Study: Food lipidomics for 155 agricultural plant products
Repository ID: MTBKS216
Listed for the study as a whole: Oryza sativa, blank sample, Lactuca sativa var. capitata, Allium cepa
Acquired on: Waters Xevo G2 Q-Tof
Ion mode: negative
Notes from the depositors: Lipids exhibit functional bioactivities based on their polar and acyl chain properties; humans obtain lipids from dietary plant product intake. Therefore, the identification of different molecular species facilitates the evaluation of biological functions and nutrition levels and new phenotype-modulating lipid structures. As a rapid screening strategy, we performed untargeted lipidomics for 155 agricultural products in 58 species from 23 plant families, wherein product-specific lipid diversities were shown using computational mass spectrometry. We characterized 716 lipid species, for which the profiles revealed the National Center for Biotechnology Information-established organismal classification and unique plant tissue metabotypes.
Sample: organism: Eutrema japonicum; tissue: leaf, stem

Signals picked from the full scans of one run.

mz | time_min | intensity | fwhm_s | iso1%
324.709 | 10.05 | 2.4e2 | 2 | -
320.712 | 10.05 | 3.8e2 | 2 | -
219.843 | 10.05 | 2.5e2 | 1 | -
791.347 | 10.06 | 2.1e2 | 2 | -
123.059 | 10.06 | 1.7e2 | 2 | -
199.806 | 10.07 | 1.4e2 | 1 | -
758.461 | 10.08 | 2.6e2 | 2 | -
101.931 | 10.08 | 1.5e2 | 2 | -
344.189 | 10.08 | 2.4e2 | 2 | -
692.434 | 10.09 | 6.0e2 | 2 | -
255.824 | 10.09 | 2.8e2 | 2 | -
486.287 | 10.10 | 1.7e2 | 2 | -
221.842 | 10.10 | 3.6e2 | 2 | -
162.895 | 10.10 | 1.6e2 | 2 | -
320.709 | 10.12 | 2.7e2 | 1 | -
324.715 | 10.12 | 4.1e2 | 1 | -
123.058 | 10.12 | 2.8e2 | 2 | -
144.884 | 10.13 | 4.0e2 | 2 | -
197.813 | 10.13 | 2.6e2 | 2 | -
698.480 | 10.13 | 2.0e2 | 2 | -
136.055 | 10.13 | 1.9e2 | 2 | -
162.840 | 10.14 | 4.9e2 | 2 | -
150.035 | 10.14 | 1.6e2 | 2 | -
130.036 | 10.14 | 1.4e2 | 3 | -
142.884 | 10.15 | 5.3e2 | 2 | -
159.981 | 10.15 | 1.7e2 | 2 | -
219.850 | 10.15 | 3.8e2 | 1 | -
107.024 | 10.15 | 2.1e2 | 2 | -
322.717 | 10.17 | 5.3e2 | 4 | -
694.446 | 10.17 | 2.9e2 | 4 | -
106.041 | 10.17 | 2.3e2 | 2 | -
123.057 | 10.17 | 1.7e2 | 2 | -
109.040 | 10.17 | 5.5e2 | 1 | -
299.203 | 10.17 | 5.1e2 | 4 | -
197.812 | 10.17 | 3.9e2 | 3 | -
195.811 | 10.17 | 2.8e2 | 2 | -
146.968 | 10.18 | 2.7e2 | 2 | -
320.712 | 10.19 | 4.8e2 | 3 | -
851.804 | 10.19 | 2.1e2 | 2 | -
109.041 | 10.19 | 4.5e2 | 4 | -
144.887 | 10.19 | 3.1e2 | 1 | -
219.847 | 10.19 | 1.7e2 | 1 | -
182.843 | 10.20 | 1.5e2 | 2 | -
199.802 | 10.20 | 3.4e2 | 2 | -
261.894 | 10.20 | 2.2e2 | 3 | -
255.824 | 10.20 | 2.1e2 | 3 | -
119.947 | 10.20 | 2.0e2 | 2 | -
322.712 | 10.21 | 2.9e2 | 2 | -
144.927 | 10.21 | 3.8e2 | 2 | -
243.902 | 10.21 | 1.7e2 | 4 | -
671.456 | 10.21 | 3.8e2 | 2 | -
142.885 | 10.21 | 2.0e2 | 2 | -
696.468 | 10.22 | 4.3e2 | 4 | -
106.041 | 10.22 | 2.8e2 | 3 | -
324.712 | 10.22 | 1.5e2 | 2 | -
221.840 | 10.23 | 4.2e2 | 2 | -
937.529 | 10.24 | 1.8e2 | 2 | -
195.814 | 10.24 | 2.8e2 | 2 | -
692.437 | 10.25 | 4.8e2 | 4 | -
320.717 | 10.25 | 3.1e2 | 2 | -
318.720 | 10.25 | 1.9e2 | 1 | -
671.468 | 10.25 | 5.6e2 | 2 | -
142.888 | 10.25 | 2.2e2 | 2 | -
322.716 | 10.27 | 3.4e2 | 2 | -
139.006 | 10.27 | 1.6e2 | 2 | -
195.811 | 10.27 | 4.1e2 | 2 | -
146.968 | 10.27 | 2.9e2 | 2 | -
119.023 | 10.27 | 1.5e2 | 2 | -
732.446 | 10.28 | 4.3e2 | 2 | -
197.810 | 10.28 | 3.3e2 | 3 | -
144.921 | 10.28 | 1.8e2 | 3 | -
221.844 | 10.29 | 1.7e2 | 3 | -
318.722 | 10.29 | 1.7e2 | 2 | -
219.845 | 10.30 | 3.0e2 | 2 | -
671.460 | 10.30 | 4.2e2 | 2 | -
130.042 | 10.30 | 2.4e2 | 2 | -
134.037 | 10.30 | 3.1e2 | 3 | -
159.983 | 10.30 | 1.8e2 | 3 | -
197.807 | 10.31 | 2.0e2 | 2 | -
694.463 | 10.31 | 1.6e2 | 2 | -
187.945 | 10.31 | 1.6e2 | 3 | -
670.446 | 10.31 | 4.9e2 | 3 | -
124.051 | 10.32 | 3.3e2 | 2 | -
255.824 | 10.32 | 2.4e2 | 2 | -
101.936 | 10.32 | 1.8e2 | 2 | -
693.452 | 10.32 | 4.4e2 | 1 | -
182.834 | 10.32 | 1.8e2 | 2 | -
144.883 | 10.33 | 3.4e2 | 9 | -
136.050 | 10.33 | 1.5e2 | 2 | -
320.718 | 10.33 | 2.8e2 | 1 | -
142.884 | 10.34 | 3.0e2 | 2 | -
195.815 | 10.34 | 2.5e2 | 2 | -
299.204 | 10.35 | 5.9e2 | 1 | -
755.441 | 10.35 | 2.9e2 | 2 | -
697.485 | 10.35 | 3.7e2 | 2 | -
123.054 | 10.35 | 1.9e2 | 1 | -
101.932 | 10.35 | 1.7e2 | 5 | -
109.040 | 10.35 | 4.7e2 | 4 | -
937.531 | 10.35 | 1.8e2 | 1 | -
694.456 | 10.35 | 1.5e2 | 2 | -
159.974 | 10.36 | 3.6e2 | 2 | -
257.143 | 10.36 | 3.3e2 | 1 | -
299.198 | 10.36 | 3.2e2 | 3 | -
121.039 | 10.36 | 2.5e2 | 2 | -
162.895 | 10.36 | 1.7e2 | 2 | -
754.424 | 10.36 | 4.4e2 | 3 | -
699.490 | 10.37 | 2.1e2 | 3 | -
300.210 | 10.37 | 1.7e2 | 3 | -
112.999 | 10.37 | 1.6e2 | 2 | -
219.848 | 10.37 | 3.4e2 | 6 | -
195.812 | 10.37 | 2.7e2 | 4 | -
187.942 | 10.38 | 2.3e2 | 2 | -
322.723 | 10.38 | 1.7e2 | 2 | -
219.842 | 10.38 | 2.3e2 | 4 | -
197.807 | 10.39 | 4.6e2 | 5 | -
693.452 | 10.40 | 5.7e2 | 1 | -
754.436 | 10.40 | 3.7e2 | 2 | -
322.719 | 10.40 | 2.8e2 | 3 | -
320.714 | 10.40 | 3.8e2 | 2 | -
109.037 | 10.40 | 3.6e2 | 2 | -
106.040 | 10.41 | 2.4e2 | 1 | -
692.430 | 10.41 | 5.3e2 | 2 | -
670.451 | 10.41 | 5.0e2 | 4 | -
142.882 | 10.41 | 2.7e2 | 6 | -
231.936 | 10.41 | 2.1e2 | 2 | -
138.019 | 10.41 | 1.6e2 | 3 | -
162.896 | 10.42 | 3.4e2 | 2 | -
485.280 | 10.43 | 1.9e2 | 2 | -
697.482 | 10.43 | 5.2e2 | 5 | -
130.041 | 10.44 | 2.4e2 | 1 | -
110.039 | 10.45 | 4.5e2 | 2 | -
754.423 | 10.45 | 2.8e2 | 5 | -
320.718 | 10.45 | 2.1e2 | 2 | -
430.623 | 10.45 | 1.8e2 | 2 | -
112.981 | 10.46 | 1.5e2 | 2 | -
144.878 | 10.46 | 2.8e2 | 5 | -
698.499 | 10.47 | 1.8e2 | 2 | -
671.452 | 10.47 | 4.0e2 | 3 | -
758.474 | 10.47 | 1.6e2 | 2 | -
776.416 | 10.48 | 2.2e2 | 1 | -
199.805 | 10.49 | 2.0e2 | 3 | -
318.715 | 10.49 | 1.9e2 | 2 | -
693.461 | 10.50 | 4.4e2 | 2 | -
134.037 | 10.50 | 1.5e2 | 2 | -
231.929 | 10.50 | 1.8e2 | 2 | -
692.431 | 10.50 | 5.2e2 | 2 | -
696.478 | 10.51 | 4.4e2 | 1 | -
671.459 | 10.51 | 3.9e2 | 4 | -
754.442 | 10.51 | 4.1e2 | 1 | -
320.717 | 10.52 | 6.2e2 | 2 | -
322.709 | 10.52 | 4.4e2 | 4 | -
694.456 | 10.52 | 3.8e2 | 3 | -
195.809 | 10.52 | 1.8e2 | 2 | -
123.056 | 10.52 | 1.4e2 | 2 | -
299.203 | 10.53 | 6.6e2 | 3 | -
732.437 | 10.53 | 3.6e2 | 1 | -
776.407 | 10.54 | 1.5e2 | 2 | -
695.469 | 10.55 | 6.0e2 | 4 | -
144.884 | 10.55 | 3.9e2 | 2 | -
693.443 | 10.55 | 6.4e2 | 2 | -
754.426 | 10.55 | 4.7e2 | 1 | -
324.716 | 10.56 | 2.3e2 | 2 | -
698.492 | 10.56 | 1.8e2 | 4 | -
124.052 | 10.57 | 1.8e2 | 2 | -
671.465 | 10.57 | 3.8e2 | 4 | -
732.442 | 10.59 | 2.8e2 | 3 | -
697.482 | 10.59 | 3.4e2 | 3 | -
670.450 | 10.60 | 5.4e2 | 4 | -
139.005 | 10.60 | 4.4e2 | 1 | -
134.036 | 10.60 | 2.4e2 | 4 | -
160.892 | 10.60 | 1.5e2 | 3 | -
755.426 | 10.60 | 2.0e2 | 2 | -
696.461 | 10.61 | 4.3e2 | 2 | -
673.479 | 10.61 | 1.7e2 | 4 | -
879.864 | 10.61 | 2.6e2 | 4 | -
776.410 | 10.62 | 1.6e2 | 2 | -
144.885 | 10.63 | 3.2e2 | 2 | -
320.715 | 10.63 | 2.3e2 | 1 | -
136.050 | 10.63 | 1.9e2 | 2 | -
101.935 | 10.63 | 5.1e2 | 3 | -
195.806 | 10.64 | 5.6e2 | 2 | -
737.445 | 10.64 | 4.3e2 | 2 | -
221.842 | 10.64 | 2.6e2 | 2 | -
671.466 | 10.65 | 3.1e2 | 3 | -
430.630 | 10.65 | 1.8e2 | 2 | -
119.946 | 10.66 | 1.7e2 | 2 | -
692.442 | 10.66 | 4.6e2 | 5 | -
160.890 | 10.67 | 2.4e2 | 2 | -
221.846 | 10.68 | 2.2e2 | 3 | -
195.809 | 10.69 | 3.2e2 | 4 | -
320.716 | 10.69 | 2.9e2 | 1 | -
219.847 | 10.69 | 3.0e2 | 3 | -
693.449 | 10.69 | 6.0e2 | 9 | -
142.881 | 10.69 | 2.4e2 | 3 | -
758.458 | 10.69 | 2.0e2 | 3 | -
733.450 | 10.69 | 1.7e2 | 6 | -
699.500 | 10.69 | 1.6e2 | 2 | -
195.815 | 10.70 | 3.0e2 | 4 | -
938.529 | 10.70 | 1.6e2 | 3 | -
879.876 | 10.71 | 5.2e2 | 2 | -
